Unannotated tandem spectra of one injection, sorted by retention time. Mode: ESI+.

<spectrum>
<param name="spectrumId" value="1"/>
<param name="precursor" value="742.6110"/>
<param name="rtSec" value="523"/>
<peaks>
<pt mz="121.1033" intensity="3"/>
<pt mz="265.2531" intensity="5"/>
<pt mz="464.8663" intensity="2"/>
<pt mz="465.1218" intensity="2"/>
<pt mz="554.9401" intensity="3"/>
<pt mz="557.0692" intensity="2"/>
<pt mz="565.7429" intensity="2"/>
<pt mz="572.3615" intensity="3"/>
<pt mz="580.3081" intensity="4"/>
<pt mz="601.5186" intensity="100"/>
<pt mz="602.5236" intensity="45"/>
<pt mz="603.5239" intensity="28"/>
<pt mz="604.5303" intensity="2"/>
<pt mz="740.0952" intensity="5"/>
</peaks>
</spectrum>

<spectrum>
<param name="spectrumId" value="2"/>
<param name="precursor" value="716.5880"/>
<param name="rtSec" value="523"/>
<peaks>
<pt mz="137.1317" intensity="2"/>
<pt mz="161.1351" intensity="3"/>
<pt mz="245.2256" intensity="2"/>
<pt mz="306.2719" intensity="3"/>
<pt mz="335.1608" intensity="4"/>
<pt mz="337.2739" intensity="4"/>
<pt mz="373.3019" intensity="3"/>
<pt mz="430.2381" intensity="3"/>
<pt mz="444.2683" intensity="2"/>
<pt mz="468.3050" intensity="2"/>
<pt mz="473.9120" intensity="2"/>
<pt mz="479.7700" intensity="2"/>
<pt mz="506.0340" intensity="3"/>
<pt mz="530.9817" intensity="3"/>
<pt mz="536.0738" intensity="4"/>
<pt mz="549.0042" intensity="3"/>
<pt mz="564.0547" intensity="2"/>
<pt mz="575.5025" intensity="100"/>
<pt mz="576.4946" intensity="29"/>
<pt mz="576.5172" intensity="35"/>
<pt mz="577.4958" intensity="10"/>
<pt mz="577.5233" intensity="18"/>
<pt mz="578.5070" intensity="6"/>
<pt mz="597.4298" intensity="2"/>
<pt mz="599.0565" intensity="6"/>
<pt mz="608.6050" intensity="5"/>
<pt mz="634.0640" intensity="4"/>
<pt mz="677.8892" intensity="3"/>
</peaks>
</spectrum>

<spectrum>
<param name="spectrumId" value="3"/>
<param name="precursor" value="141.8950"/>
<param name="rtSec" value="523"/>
<peaks>
<pt mz="60.9860" intensity="20"/>
<pt mz="102.0129" intensity="100"/>
<pt mz="103.0128" intensity="4"/>
<pt mz="103.9570" intensity="21"/>
<pt mz="115.0622" intensity="3"/>
<pt mz="120.0237" intensity="10"/>
</peaks>
</spectrum>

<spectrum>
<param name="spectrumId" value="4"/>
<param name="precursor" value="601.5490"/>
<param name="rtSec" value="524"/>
<peaks>
<pt mz="141.1296" intensity="27"/>
<pt mz="163.1449" intensity="67"/>
<pt mz="265.2543" intensity="70"/>
<pt mz="334.7637" intensity="68"/>
<pt mz="335.1725" intensity="49"/>
<pt mz="337.2714" intensity="57"/>
<pt mz="372.9605" intensity="32"/>
<pt mz="406.9997" intensity="27"/>
<pt mz="409.1031" intensity="27"/>
<pt mz="409.9598" intensity="42"/>
<pt mz="420.1079" intensity="29"/>
<pt mz="421.6675" intensity="34"/>
<pt mz="424.1428" intensity="36"/>
<pt mz="434.8848" intensity="36"/>
<pt mz="445.4829" intensity="32"/>
<pt mz="451.0139" intensity="42"/>
<pt mz="476.0664" intensity="31"/>
<pt mz="494.7486" intensity="33"/>
<pt mz="496.6974" intensity="30"/>
<pt mz="502.8066" intensity="30"/>
<pt mz="513.8221" intensity="32"/>
<pt mz="514.4433" intensity="100"/>
<pt mz="527.1791" intensity="36"/>
<pt mz="561.2602" intensity="39"/>
<pt mz="563.0941" intensity="30"/>
<pt mz="564.1177" intensity="29"/>
<pt mz="585.4434" intensity="53"/>
<pt mz="599.0254" intensity="30"/>
</peaks>
</spectrum>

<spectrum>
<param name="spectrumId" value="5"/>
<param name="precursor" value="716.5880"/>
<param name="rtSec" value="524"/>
<peaks>
<pt mz="106.0823" intensity="4"/>
<pt mz="121.0308" intensity="3"/>
<pt mz="238.9930" intensity="8"/>
<pt mz="334.8385" intensity="4"/>
<pt mz="337.2860" intensity="4"/>
<pt mz="385.9947" intensity="6"/>
<pt mz="399.6764" intensity="4"/>
<pt mz="465.5621" intensity="9"/>
<pt mz="479.1188" intensity="4"/>
<pt mz="487.6809" intensity="5"/>
<pt mz="494.6793" intensity="5"/>
<pt mz="518.1290" intensity="4"/>
<pt mz="536.5397" intensity="4"/>
<pt mz="538.6422" intensity="7"/>
<pt mz="546.0894" intensity="4"/>
<pt mz="575.5028" intensity="100"/>
<pt mz="575.6698" intensity="5"/>
<pt mz="576.5060" intensity="44"/>
<pt mz="577.4996" intensity="9"/>
<pt mz="577.5261" intensity="18"/>
<pt mz="577.6430" intensity="8"/>
<pt mz="578.5100" intensity="6"/>
<pt mz="605.7123" intensity="7"/>
<pt mz="634.0245" intensity="5"/>
<pt mz="635.0662" intensity="4"/>
<pt mz="641.9260" intensity="5"/>
<pt mz="654.1292" intensity="4"/>
<pt mz="660.0811" intensity="4"/>
</peaks>
</spectrum>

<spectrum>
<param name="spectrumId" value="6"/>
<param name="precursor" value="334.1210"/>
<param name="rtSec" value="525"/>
<peaks>
<pt mz="129.8803" intensity="21"/>
<pt mz="172.8632" intensity="59"/>
<pt mz="180.8668" intensity="11"/>
<pt mz="207.8294" intensity="20"/>
<pt mz="207.9471" intensity="16"/>
<pt mz="209.9681" intensity="14"/>
<pt mz="215.8631" intensity="12"/>
<pt mz="217.8596" intensity="82"/>
<pt mz="235.9352" intensity="27"/>
<pt mz="235.9512" intensity="19"/>
<pt mz="236.9435" intensity="21"/>
<pt mz="239.9640" intensity="10"/>
<pt mz="246.8671" intensity="11"/>
<pt mz="251.0681" intensity="15"/>
<pt mz="251.8420" intensity="9"/>
<pt mz="252.8270" intensity="23"/>
<pt mz="252.9763" intensity="16"/>
<pt mz="253.8324" intensity="38"/>
<pt mz="254.8260" intensity="34"/>
<pt mz="255.8298" intensity="37"/>
<pt mz="273.9064" intensity="11"/>
<pt mz="275.9556" intensity="18"/>
<pt mz="276.9655" intensity="100"/>
<pt mz="277.9736" intensity="14"/>
<pt mz="293.8528" intensity="13"/>
<pt mz="294.8878" intensity="9"/>
<pt mz="294.9711" intensity="12"/>
<pt mz="321.3230" intensity="16"/>
</peaks>
</spectrum>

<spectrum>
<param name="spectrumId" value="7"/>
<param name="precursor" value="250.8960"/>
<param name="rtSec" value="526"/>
<peaks>
<pt mz="117.0751" intensity="35"/>
<pt mz="128.9579" intensity="33"/>
<pt mz="131.0824" intensity="33"/>
<pt mz="142.9055" intensity="43"/>
<pt mz="143.8659" intensity="59"/>
<pt mz="150.8805" intensity="30"/>
<pt mz="152.9017" intensity="37"/>
<pt mz="156.9445" intensity="38"/>
<pt mz="168.8574" intensity="33"/>
<pt mz="169.1055" intensity="50"/>
<pt mz="169.9923" intensity="45"/>
<pt mz="183.1093" intensity="34"/>
<pt mz="185.1242" intensity="32"/>
<pt mz="190.9126" intensity="100"/>
<pt mz="190.9556" intensity="32"/>
<pt mz="192.0385" intensity="34"/>
<pt mz="192.9776" intensity="30"/>
<pt mz="195.0920" intensity="34"/>
<pt mz="209.1297" intensity="55"/>
<pt mz="212.0434" intensity="50"/>
<pt mz="212.0714" intensity="34"/>
<pt mz="212.9679" intensity="35"/>
<pt mz="220.0842" intensity="31"/>
<pt mz="220.0950" intensity="38"/>
<pt mz="233.9882" intensity="45"/>
<pt mz="235.1240" intensity="56"/>
<pt mz="235.1369" intensity="38"/>
<pt mz="238.1719" intensity="39"/>
</peaks>
</spectrum>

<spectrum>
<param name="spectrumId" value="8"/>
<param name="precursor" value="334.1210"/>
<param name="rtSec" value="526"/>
<peaks>
<pt mz="113.9973" intensity="7"/>
<pt mz="128.8674" intensity="8"/>
<pt mz="164.8309" intensity="12"/>
<pt mz="172.8630" intensity="53"/>
<pt mz="173.8647" intensity="17"/>
<pt mz="195.9701" intensity="12"/>
<pt mz="207.9457" intensity="20"/>
<pt mz="217.8573" intensity="59"/>
<pt mz="218.8140" intensity="8"/>
<pt mz="219.8514" intensity="11"/>
<pt mz="226.8732" intensity="7"/>
<pt mz="235.8649" intensity="7"/>
<pt mz="235.9366" intensity="10"/>
<pt mz="237.1678" intensity="8"/>
<pt mz="240.8880" intensity="7"/>
<pt mz="246.8744" intensity="8"/>
<pt mz="251.0731" intensity="17"/>
<pt mz="252.8299" intensity="11"/>
<pt mz="253.0499" intensity="11"/>
<pt mz="253.8294" intensity="14"/>
<pt mz="275.9591" intensity="13"/>
<pt mz="276.9645" intensity="100"/>
<pt mz="277.9677" intensity="15"/>
<pt mz="292.1092" intensity="7"/>
<pt mz="293.1159" intensity="12"/>
<pt mz="293.8479" intensity="17"/>
<pt mz="294.1372" intensity="14"/>
<pt mz="294.8914" intensity="7"/>
</peaks>
</spectrum>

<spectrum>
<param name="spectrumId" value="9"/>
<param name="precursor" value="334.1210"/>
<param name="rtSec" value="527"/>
<peaks>
<pt mz="133.1033" intensity="14"/>
<pt mz="146.9445" intensity="28"/>
<pt mz="172.8626" intensity="47"/>
<pt mz="173.8652" intensity="24"/>
<pt mz="207.8255" intensity="15"/>
<pt mz="209.9625" intensity="16"/>
<pt mz="217.8597" intensity="45"/>
<pt mz="225.8383" intensity="11"/>
<pt mz="226.8668" intensity="21"/>
<pt mz="233.8938" intensity="22"/>
<pt mz="236.9453" intensity="21"/>
<pt mz="240.8865" intensity="22"/>
<pt mz="250.8968" intensity="13"/>
<pt mz="250.9858" intensity="12"/>
<pt mz="251.0737" intensity="27"/>
<pt mz="252.8301" intensity="41"/>
<pt mz="253.8322" intensity="40"/>
<pt mz="253.9501" intensity="21"/>
<pt mz="255.8325" intensity="24"/>
<pt mz="255.8520" intensity="31"/>
<pt mz="259.1306" intensity="25"/>
<pt mz="274.9636" intensity="11"/>
<pt mz="275.9583" intensity="25"/>
<pt mz="276.8769" intensity="17"/>
<pt mz="276.9679" intensity="100"/>
<pt mz="277.9677" intensity="22"/>
<pt mz="295.8597" intensity="25"/>
<pt mz="320.1064" intensity="16"/>
</peaks>
</spectrum>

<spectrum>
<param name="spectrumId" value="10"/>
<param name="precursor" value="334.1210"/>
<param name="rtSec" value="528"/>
<peaks>
<pt mz="154.9803" intensity="10"/>
<pt mz="172.8574" intensity="54"/>
<pt mz="173.8783" intensity="25"/>
<pt mz="175.8649" intensity="13"/>
<pt mz="192.9812" intensity="9"/>
<pt mz="203.8916" intensity="10"/>
<pt mz="210.8386" intensity="14"/>
<pt mz="213.8837" intensity="11"/>
<pt mz="217.8570" intensity="42"/>
<pt mz="232.8915" intensity="18"/>
<pt mz="235.1251" intensity="9"/>
<pt mz="235.9364" intensity="23"/>
<pt mz="236.8751" intensity="10"/>
<pt mz="247.0132" intensity="19"/>
<pt mz="248.9762" intensity="9"/>
<pt mz="252.8334" intensity="21"/>
<pt mz="252.9901" intensity="13"/>
<pt mz="254.8303" intensity="20"/>
<pt mz="255.8308" intensity="12"/>
<pt mz="274.9645" intensity="18"/>
<pt mz="275.9565" intensity="19"/>
<pt mz="276.8825" intensity="14"/>
<pt mz="276.9641" intensity="100"/>
<pt mz="277.9707" intensity="17"/>
<pt mz="293.1146" intensity="8"/>
<pt mz="294.8950" intensity="13"/>
<pt mz="294.9965" intensity="8"/>
<pt mz="295.8702" intensity="12"/>
</peaks>
</spectrum>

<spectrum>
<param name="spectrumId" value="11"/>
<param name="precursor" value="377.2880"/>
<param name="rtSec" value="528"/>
<peaks>
<pt mz="195.1144" intensity="14"/>
<pt mz="209.9523" intensity="16"/>
<pt mz="224.0395" intensity="15"/>
<pt mz="226.8609" intensity="19"/>
<pt mz="251.1760" intensity="33"/>
<pt mz="252.0760" intensity="16"/>
<pt mz="252.8143" intensity="14"/>
<pt mz="260.8321" intensity="19"/>
<pt mz="271.8083" intensity="18"/>
<pt mz="277.8878" intensity="22"/>
<pt mz="281.9435" intensity="14"/>
<pt mz="284.9041" intensity="17"/>
<pt mz="286.3425" intensity="23"/>
<pt mz="293.2215" intensity="21"/>
<pt mz="295.1347" intensity="27"/>
<pt mz="306.9797" intensity="16"/>
<pt mz="317.1844" intensity="15"/>
<pt mz="317.2148" intensity="14"/>
<pt mz="321.0596" intensity="20"/>
<pt mz="333.1488" intensity="39"/>
<pt mz="334.1599" intensity="18"/>
<pt mz="335.1687" intensity="100"/>
<pt mz="336.1669" intensity="23"/>
<pt mz="337.1747" intensity="22"/>
<pt mz="337.1892" intensity="24"/>
<pt mz="340.2022" intensity="21"/>
<pt mz="340.2381" intensity="51"/>
<pt mz="340.2511" intensity="41"/>
</peaks>
</spectrum>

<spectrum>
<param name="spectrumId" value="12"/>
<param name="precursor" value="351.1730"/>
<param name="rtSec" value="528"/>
<peaks>
<pt mz="157.0000" intensity="17"/>
<pt mz="164.8751" intensity="20"/>
<pt mz="166.8911" intensity="18"/>
<pt mz="206.9640" intensity="25"/>
<pt mz="210.8763" intensity="43"/>
<pt mz="214.8293" intensity="17"/>
<pt mz="214.8415" intensity="25"/>
<pt mz="221.8535" intensity="21"/>
<pt mz="223.9319" intensity="16"/>
<pt mz="227.0837" intensity="16"/>
<pt mz="230.8619" intensity="16"/>
<pt mz="235.8740" intensity="19"/>
<pt mz="240.2726" intensity="35"/>
<pt mz="248.8552" intensity="18"/>
<pt mz="248.9361" intensity="20"/>
<pt mz="251.1192" intensity="16"/>
<pt mz="254.8690" intensity="100"/>
<pt mz="269.1223" intensity="18"/>
<pt mz="269.1666" intensity="34"/>
<pt mz="292.9134" intensity="26"/>
<pt mz="292.9294" intensity="22"/>
<pt mz="293.8863" intensity="23"/>
<pt mz="308.8878" intensity="25"/>
<pt mz="309.1560" intensity="34"/>
<pt mz="311.0868" intensity="20"/>
<pt mz="312.0132" intensity="19"/>
<pt mz="337.0058" intensity="29"/>
<pt mz="340.4135" intensity="22"/>
</peaks>
</spectrum>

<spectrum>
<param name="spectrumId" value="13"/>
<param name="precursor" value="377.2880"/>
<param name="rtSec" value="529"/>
<peaks>
<pt mz="157.1012" intensity="21"/>
<pt mz="197.1343" intensity="14"/>
<pt mz="209.0389" intensity="22"/>
<pt mz="226.1665" intensity="10"/>
<pt mz="237.0524" intensity="9"/>
<pt mz="238.0666" intensity="11"/>
<pt mz="239.0664" intensity="7"/>
<pt mz="244.8730" intensity="8"/>
<pt mz="247.0246" intensity="8"/>
<pt mz="249.8926" intensity="15"/>
<pt mz="251.1853" intensity="27"/>
<pt mz="274.8066" intensity="10"/>
<pt mz="276.9738" intensity="11"/>
<pt mz="277.8928" intensity="9"/>
<pt mz="294.9854" intensity="8"/>
<pt mz="295.9435" intensity="9"/>
<pt mz="318.7947" intensity="7"/>
<pt mz="321.0692" intensity="11"/>
<pt mz="321.8773" intensity="13"/>
<pt mz="333.1501" intensity="21"/>
<pt mz="334.1546" intensity="10"/>
<pt mz="335.1659" intensity="100"/>
<pt mz="336.1655" intensity="13"/>
<pt mz="337.1716" intensity="9"/>
<pt mz="337.1899" intensity="16"/>
<pt mz="338.9430" intensity="9"/>
<pt mz="340.2436" intensity="35"/>
<pt mz="343.2164" intensity="7"/>
</peaks>
</spectrum>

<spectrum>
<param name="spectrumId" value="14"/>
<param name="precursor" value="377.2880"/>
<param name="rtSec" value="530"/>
<peaks>
<pt mz="121.9430" intensity="13"/>
<pt mz="155.9800" intensity="15"/>
<pt mz="165.0459" intensity="11"/>
<pt mz="211.1499" intensity="11"/>
<pt mz="218.9690" intensity="17"/>
<pt mz="238.0584" intensity="15"/>
<pt mz="251.1719" intensity="17"/>
<pt mz="276.8784" intensity="12"/>
<pt mz="276.9511" intensity="15"/>
<pt mz="278.8370" intensity="13"/>
<pt mz="282.8522" intensity="11"/>
<pt mz="282.8754" intensity="11"/>
<pt mz="290.1006" intensity="13"/>
<pt mz="292.8134" intensity="11"/>
<pt mz="292.8300" intensity="20"/>
<pt mz="295.3510" intensity="10"/>
<pt mz="296.0587" intensity="16"/>
<pt mz="319.8345" intensity="12"/>
<pt mz="321.0586" intensity="16"/>
<pt mz="321.8840" intensity="17"/>
<pt mz="333.1458" intensity="22"/>
<pt mz="334.1593" intensity="30"/>
<pt mz="335.1638" intensity="85"/>
<pt mz="336.1594" intensity="12"/>
<pt mz="337.1889" intensity="16"/>
<pt mz="339.0794" intensity="11"/>
<pt mz="340.2427" intensity="100"/>
<pt mz="359.2511" intensity="15"/>
</peaks>
</spectrum>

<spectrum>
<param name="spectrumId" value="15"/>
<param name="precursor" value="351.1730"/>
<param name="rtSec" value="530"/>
<peaks>
<pt mz="131.9524" intensity="26"/>
<pt mz="143.9592" intensity="21"/>
<pt mz="153.8738" intensity="27"/>
<pt mz="164.8715" intensity="20"/>
<pt mz="166.8934" intensity="40"/>
<pt mz="194.8314" intensity="29"/>
<pt mz="198.8683" intensity="21"/>
<pt mz="210.8804" intensity="28"/>
<pt mz="223.8676" intensity="21"/>
<pt mz="233.2250" intensity="22"/>
<pt mz="241.0329" intensity="20"/>
<pt mz="242.8318" intensity="46"/>
<pt mz="249.8949" intensity="64"/>
<pt mz="252.8716" intensity="29"/>
<pt mz="254.8684" intensity="100"/>
<pt mz="266.8630" intensity="27"/>
<pt mz="270.0324" intensity="21"/>
<pt mz="270.8217" intensity="27"/>
<pt mz="270.8830" intensity="49"/>
<pt mz="283.8905" intensity="20"/>
<pt mz="289.1708" intensity="23"/>
<pt mz="292.9156" intensity="58"/>
<pt mz="293.8901" intensity="49"/>
<pt mz="309.1593" intensity="20"/>
<pt mz="310.9332" intensity="34"/>
<pt mz="312.2106" intensity="38"/>
<pt mz="334.1286" intensity="29"/>
<pt mz="348.9868" intensity="29"/>
</peaks>
</spectrum>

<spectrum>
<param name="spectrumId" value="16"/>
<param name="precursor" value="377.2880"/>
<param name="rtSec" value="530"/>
<peaks>
<pt mz="145.1082" intensity="10"/>
<pt mz="159.1198" intensity="13"/>
<pt mz="197.1323" intensity="13"/>
<pt mz="207.1716" intensity="14"/>
<pt mz="221.8993" intensity="11"/>
<pt mz="223.1559" intensity="15"/>
<pt mz="249.8932" intensity="13"/>
<pt mz="251.9386" intensity="36"/>
<pt mz="275.8968" intensity="20"/>
<pt mz="277.8493" intensity="12"/>
<pt mz="292.8535" intensity="15"/>
<pt mz="293.2326" intensity="10"/>
<pt mz="293.8248" intensity="14"/>
<pt mz="295.2415" intensity="15"/>
<pt mz="299.1852" intensity="22"/>
<pt mz="311.0233" intensity="12"/>
<pt mz="317.2015" intensity="10"/>
<pt mz="319.8882" intensity="12"/>
<pt mz="319.9728" intensity="13"/>
<pt mz="321.0652" intensity="22"/>
<pt mz="321.8653" intensity="15"/>
<pt mz="333.1600" intensity="15"/>
<pt mz="334.1518" intensity="13"/>
<pt mz="335.1636" intensity="100"/>
<pt mz="336.1723" intensity="48"/>
<pt mz="337.1750" intensity="35"/>
<pt mz="339.0637" intensity="15"/>
<pt mz="340.2380" intensity="23"/>
</peaks>
</spectrum>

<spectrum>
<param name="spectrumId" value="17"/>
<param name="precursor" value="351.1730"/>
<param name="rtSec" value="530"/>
<peaks>
<pt mz="164.8727" intensity="21"/>
<pt mz="166.8898" intensity="14"/>
<pt mz="178.0502" intensity="14"/>
<pt mz="198.0247" intensity="15"/>
<pt mz="201.9218" intensity="34"/>
<pt mz="210.8705" intensity="35"/>
<pt mz="216.9286" intensity="28"/>
<pt mz="223.8818" intensity="18"/>
<pt mz="228.2236" intensity="14"/>
<pt mz="232.8453" intensity="16"/>
<pt mz="242.8337" intensity="14"/>
<pt mz="250.9137" intensity="17"/>
<pt mz="254.8665" intensity="100"/>
<pt mz="258.8574" intensity="16"/>
<pt mz="261.9583" intensity="17"/>
<pt mz="268.1130" intensity="14"/>
<pt mz="270.0774" intensity="16"/>
<pt mz="271.1499" intensity="21"/>
<pt mz="271.8973" intensity="31"/>
<pt mz="271.9247" intensity="21"/>
<pt mz="288.9740" intensity="14"/>
<pt mz="290.8937" intensity="16"/>
<pt mz="292.9272" intensity="48"/>
<pt mz="305.2038" intensity="26"/>
<pt mz="309.1474" intensity="27"/>
<pt mz="312.0806" intensity="15"/>
<pt mz="334.1267" intensity="34"/>
<pt mz="337.1246" intensity="25"/>
</peaks>
</spectrum>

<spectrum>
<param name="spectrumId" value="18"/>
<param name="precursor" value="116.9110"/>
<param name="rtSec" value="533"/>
<peaks>
<pt mz="59.0707" intensity="100"/>
<pt mz="77.0372" intensity="52"/>
<pt mz="93.9791" intensity="52"/>
</peaks>
</spectrum>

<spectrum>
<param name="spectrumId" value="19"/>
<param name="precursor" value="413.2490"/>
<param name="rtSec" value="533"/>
<peaks>
<pt mz="80.0550" intensity="41"/>
<pt mz="157.1620" intensity="26"/>
<pt mz="157.9683" intensity="35"/>
<pt mz="200.7989" intensity="25"/>
<pt mz="209.8656" intensity="34"/>
<pt mz="222.9178" intensity="32"/>
<pt mz="238.8989" intensity="32"/>
<pt mz="270.2791" intensity="35"/>
<pt mz="272.7178" intensity="25"/>
<pt mz="287.3486" intensity="30"/>
<pt mz="288.7993" intensity="36"/>
<pt mz="291.1900" intensity="37"/>
<pt mz="312.2207" intensity="28"/>
<pt mz="314.8461" intensity="100"/>
<pt mz="314.9785" intensity="29"/>
<pt mz="325.2007" intensity="51"/>
<pt mz="329.0358" intensity="38"/>
<pt mz="331.9547" intensity="40"/>
<pt mz="332.8461" intensity="46"/>
<pt mz="334.8331" intensity="98"/>
<pt mz="335.1694" intensity="24"/>
<pt mz="349.0477" intensity="34"/>
<pt mz="353.0561" intensity="33"/>
<pt mz="353.2216" intensity="41"/>
<pt mz="355.8576" intensity="30"/>
<pt mz="359.2468" intensity="24"/>
<pt mz="371.8062" intensity="36"/>
<pt mz="395.0593" intensity="32"/>
</peaks>
</spectrum>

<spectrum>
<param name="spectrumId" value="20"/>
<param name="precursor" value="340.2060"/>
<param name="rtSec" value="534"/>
<peaks>
<pt mz="125.8888" intensity="16"/>
<pt mz="170.8606" intensity="27"/>
<pt mz="172.8683" intensity="16"/>
<pt mz="213.8638" intensity="54"/>
<pt mz="214.8640" intensity="22"/>
<pt mz="214.8810" intensity="23"/>
<pt mz="215.8672" intensity="32"/>
<pt mz="222.9689" intensity="17"/>
<pt mz="228.9932" intensity="26"/>
<pt mz="236.9503" intensity="18"/>
<pt mz="239.1612" intensity="16"/>
<pt mz="240.8870" intensity="16"/>
<pt mz="254.9345" intensity="24"/>
<pt mz="257.8252" intensity="23"/>
<pt mz="257.8567" intensity="28"/>
<pt mz="258.8582" intensity="54"/>
<pt mz="259.8668" intensity="25"/>
<pt mz="259.8820" intensity="17"/>
<pt mz="260.8706" intensity="48"/>
<pt mz="261.8640" intensity="34"/>
<pt mz="270.3345" intensity="18"/>
<pt mz="280.8690" intensity="40"/>
<pt mz="281.8690" intensity="19"/>
<pt mz="284.8838" intensity="29"/>
<pt mz="301.0717" intensity="100"/>
<pt mz="303.1911" intensity="45"/>
<pt mz="311.1291" intensity="28"/>
<pt mz="321.2018" intensity="15"/>
</peaks>
</spectrum>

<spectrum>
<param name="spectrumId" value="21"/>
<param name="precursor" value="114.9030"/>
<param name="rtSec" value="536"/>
<peaks>
<pt mz="58.7706" intensity="100"/>
<pt mz="59.7952" intensity="75"/>
<pt mz="62.6169" intensity="67"/>
<pt mz="69.5067" intensity="43"/>
<pt mz="73.4947" intensity="54"/>
<pt mz="76.4584" intensity="47"/>
<pt mz="82.9927" intensity="76"/>
<pt mz="89.5713" intensity="42"/>
<pt mz="95.2372" intensity="42"/>
<pt mz="95.8853" intensity="63"/>
<pt mz="98.3331" intensity="58"/>
<pt mz="107.1186" intensity="38"/>
<pt mz="112.3953" intensity="47"/>
</peaks>
</spectrum>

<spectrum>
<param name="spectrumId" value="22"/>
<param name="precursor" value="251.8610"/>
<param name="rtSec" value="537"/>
<peaks>
<pt mz="74.0957" intensity="16"/>
<pt mz="147.1094" intensity="16"/>
<pt mz="154.8098" intensity="17"/>
<pt mz="160.9623" intensity="20"/>
<pt mz="169.9103" intensity="100"/>
<pt mz="170.0034" intensity="14"/>
<pt mz="181.7968" intensity="64"/>
<pt mz="194.9762" intensity="21"/>
<pt mz="196.0940" intensity="19"/>
<pt mz="196.1526" intensity="43"/>
<pt mz="209.0553" intensity="14"/>
<pt mz="211.0871" intensity="16"/>
<pt mz="226.0034" intensity="19"/>
<pt mz="234.9075" intensity="14"/>
</peaks>
</spectrum>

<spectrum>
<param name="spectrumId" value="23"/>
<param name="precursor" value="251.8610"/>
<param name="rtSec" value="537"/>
<peaks>
<pt mz="137.0315" intensity="32"/>
<pt mz="149.8987" intensity="22"/>
<pt mz="149.9455" intensity="23"/>
<pt mz="151.9897" intensity="30"/>
<pt mz="153.0088" intensity="21"/>
<pt mz="154.9304" intensity="29"/>
<pt mz="161.9119" intensity="34"/>
<pt mz="168.9422" intensity="58"/>
<pt mz="169.9066" intensity="100"/>
<pt mz="170.9088" intensity="50"/>
<pt mz="177.9628" intensity="26"/>
<pt mz="192.9798" intensity="57"/>
<pt mz="192.9941" intensity="43"/>
<pt mz="193.9885" intensity="33"/>
<pt mz="194.9731" intensity="39"/>
<pt mz="196.8965" intensity="27"/>
<pt mz="196.9076" intensity="36"/>
<pt mz="207.9221" intensity="34"/>
<pt mz="211.0367" intensity="27"/>
<pt mz="211.0759" intensity="22"/>
<pt mz="213.0072" intensity="54"/>
<pt mz="213.0714" intensity="34"/>
<pt mz="213.0911" intensity="25"/>
<pt mz="214.2191" intensity="25"/>
<pt mz="214.9317" intensity="22"/>
<pt mz="218.9221" intensity="50"/>
<pt mz="220.1053" intensity="86"/>
<pt mz="234.1531" intensity="70"/>
</peaks>
</spectrum>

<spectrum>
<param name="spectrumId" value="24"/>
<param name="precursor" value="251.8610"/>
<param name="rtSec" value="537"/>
<peaks>
<pt mz="149.9466" intensity="19"/>
<pt mz="152.8981" intensity="19"/>
<pt mz="153.0447" intensity="19"/>
<pt mz="159.8900" intensity="29"/>
<pt mz="165.1303" intensity="15"/>
<pt mz="166.0361" intensity="16"/>
<pt mz="169.9064" intensity="37"/>
<pt mz="173.9362" intensity="13"/>
<pt mz="178.1161" intensity="36"/>
<pt mz="183.9381" intensity="18"/>
<pt mz="184.0945" intensity="31"/>
<pt mz="192.0285" intensity="25"/>
<pt mz="192.9757" intensity="100"/>
<pt mz="194.0212" intensity="17"/>
<pt mz="194.9601" intensity="27"/>
<pt mz="194.9825" intensity="14"/>
<pt mz="196.8931" intensity="17"/>
<pt mz="205.9526" intensity="16"/>
<pt mz="208.9857" intensity="25"/>
<pt mz="211.0004" intensity="25"/>
<pt mz="211.0482" intensity="25"/>
<pt mz="211.0909" intensity="19"/>
<pt mz="212.0045" intensity="16"/>
<pt mz="213.0708" intensity="36"/>
<pt mz="213.8565" intensity="61"/>
<pt mz="217.0374" intensity="18"/>
<pt mz="220.0926" intensity="18"/>
<pt mz="235.1210" intensity="20"/>
</peaks>
</spectrum>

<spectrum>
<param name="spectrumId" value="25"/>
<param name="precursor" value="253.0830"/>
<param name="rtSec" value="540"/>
<peaks>
<pt mz="139.0785" intensity="33"/>
<pt mz="148.9586" intensity="25"/>
<pt mz="149.9195" intensity="61"/>
<pt mz="151.9019" intensity="22"/>
<pt mz="167.0572" intensity="26"/>
<pt mz="168.9444" intensity="28"/>
<pt mz="169.9058" intensity="71"/>
<pt mz="176.8986" intensity="22"/>
<pt mz="176.9590" intensity="29"/>
<pt mz="183.9334" intensity="23"/>
<pt mz="186.9345" intensity="39"/>
<pt mz="193.0448" intensity="22"/>
<pt mz="193.0764" intensity="24"/>
<pt mz="193.9102" intensity="24"/>
<pt mz="197.9221" intensity="48"/>
<pt mz="206.0741" intensity="25"/>
<pt mz="210.9383" intensity="33"/>
<pt mz="211.0168" intensity="100"/>
<pt mz="212.0848" intensity="31"/>
<pt mz="214.0707" intensity="46"/>
<pt mz="214.1026" intensity="22"/>
<pt mz="215.9083" intensity="22"/>
<pt mz="219.2092" intensity="33"/>
<pt mz="221.0868" intensity="26"/>
<pt mz="225.1637" intensity="58"/>
<pt mz="233.9767" intensity="30"/>
<pt mz="235.1660" intensity="29"/>
<pt mz="236.1262" intensity="42"/>
</peaks>
</spectrum>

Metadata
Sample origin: Lecanicillium psalliotae
Mass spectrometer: Xevo TQ MS
This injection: medium: brown rice; strain: H35
Title: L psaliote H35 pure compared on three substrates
